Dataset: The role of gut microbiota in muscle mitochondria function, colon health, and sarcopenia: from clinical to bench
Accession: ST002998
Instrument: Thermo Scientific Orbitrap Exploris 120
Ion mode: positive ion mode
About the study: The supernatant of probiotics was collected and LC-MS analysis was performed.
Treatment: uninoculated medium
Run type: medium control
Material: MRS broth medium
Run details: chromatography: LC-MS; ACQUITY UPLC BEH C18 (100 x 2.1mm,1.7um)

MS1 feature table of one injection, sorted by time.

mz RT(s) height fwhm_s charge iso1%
627.4 181 5.9e5 5 - -
145.1 181 5.8e5 5 - -
851.5 181 5.6e5 6 1 44
591.3 181 5.5e5 8 1 24
575.3 181 5.3e5 3 1 54
306.2 181 1.4e6 3 - -
525.3 181 1.0e6 3 1 18
303.1 181 8.0e5 5 - -
635.4 181 6.6e5 5 - -
679.4 181 5.5e5 5 - -
136.1 183 7.2e6 3 - -
343.2 183 5.8e6 3 1 16
147.1 183 2.5e6 3 - -
123.0 183 2.4e6 3 - -
401.2 183 9.9e5 6 - -
352.2 183 9.1e5 3 - -
407.1 183 6.4e5 3 - -
245.1 183 3.4e6 3 - -
381.2 183 3.1e6 3 1 18
284.1 183 2.6e6 3 - -
272.2 183 1.4e6 3 - -
355.1 183 1.3e6 4 - -
371.2 183 1.3e6 4 - -
425.2 183 9.7e5 5 1 33
195.1 183 9.6e5 3 - -
736.4 183 5.4e5 3 1 53
701.4 183 5.3e5 5 - -
146.1 184 5.7e6 4 - -
219.0 184 4.8e6 3 1 8
206.0 184 2.1e6 2 - -
373.1 184 1.2e6 3 - -
750.3 184 9.1e5 3 1 43
128.1 184 6.5e5 5 - -
292.1 185 1.8e6 3 - -
257.0 186 3.3e6 3 - -
251.0 186 2.0e6 3 - -
166.9 186 1.9e6 3 - -
349.0 186 1.0e6 3 - -
148.9 186 6.9e5 3 - -
476.1 186 5.9e5 4 - -
432.9 187 7.3e6 3 1 9
485.9 187 6.5e6 3 1 16
726.8 187 6.0e6 3 1 17
290.0 187 6.0e6 3 - -
194.0 187 5.1e6 3 - -
683.9 187 4.2e6 2 1 18
389.9 187 3.8e6 3 - -
487.9 187 2.4e6 3 1 23
781.8 187 2.0e6 2 1 18
736.9 187 1.2e6 2 1 27
208.0 187 9.7e5 3 - -
638.9 187 9.7e5 2 1 27
975.8 187 9.4e5 2 - -
292.9 187 8.6e5 4 - -
443.0 187 8.5e5 2 - -
570.8 187 8.1e5 4 - -
541.0 187 7.7e5 3 1 47
924.7 187 7.6e5 2 - -
821.8 187 6.6e5 3 - -
316.9 187 6.4e5 4 - -
400.2 187 6.2e5 3 - -
345.9 187 6.1e5 3 - -
574.1 187 5.6e5 3 - -
438.2 187 5.5e5 3 - -
427.9 187 5.2e5 3 - -
822.8 187 5.9e6 2 1 21
824.8 187 3.8e6 3 1 24
585.9 187 3.6e6 2 1 17
94.9 187 3.5e6 5 - -
779.8 187 3.3e6 2 - -
920.8 187 3.1e6 3 1 27
666.8 187 3.1e6 3 1 17
178.9 187 3.0e6 5 - -
290.9 187 2.8e6 4 - -
336.9 187 2.6e6 3 - -
764.7 187 2.4e6 3 1 22
372.8 187 2.3e6 4 1 6
922.8 187 2.3e6 2 - -
470.8 187 2.1e6 4 - -
668.8 187 1.9e6 3 - -
862.7 187 1.8e6 3 1 24
877.8 187 1.8e6 2 - -
193.0 187 1.8e6 3 - -
766.7 187 1.7e6 3 - -
1018.7 187 1.5e6 2 - -
568.8 187 1.4e6 4 1 8
879.8 187 1.4e6 2 1 21
864.7 187 1.3e6 3 1 26
1020.7 187 1.2e6 2 - -
292.0 187 1.1e6 3 - -
472.8 187 1.0e6 4 - -
960.7 187 1.0e6 3 1 30
213.0 187 9.9e5 3 - -
238.9 187 9.5e5 3 - -
962.7 187 9.2e5 3 1 17
374.8 187 9.1e5 4 - -
70.1 187 8.6e5 3 - -
977.8 187 8.1e5 2 - -
819.8 187 6.8e5 3 - -
721.8 187 6.7e5 3 - -
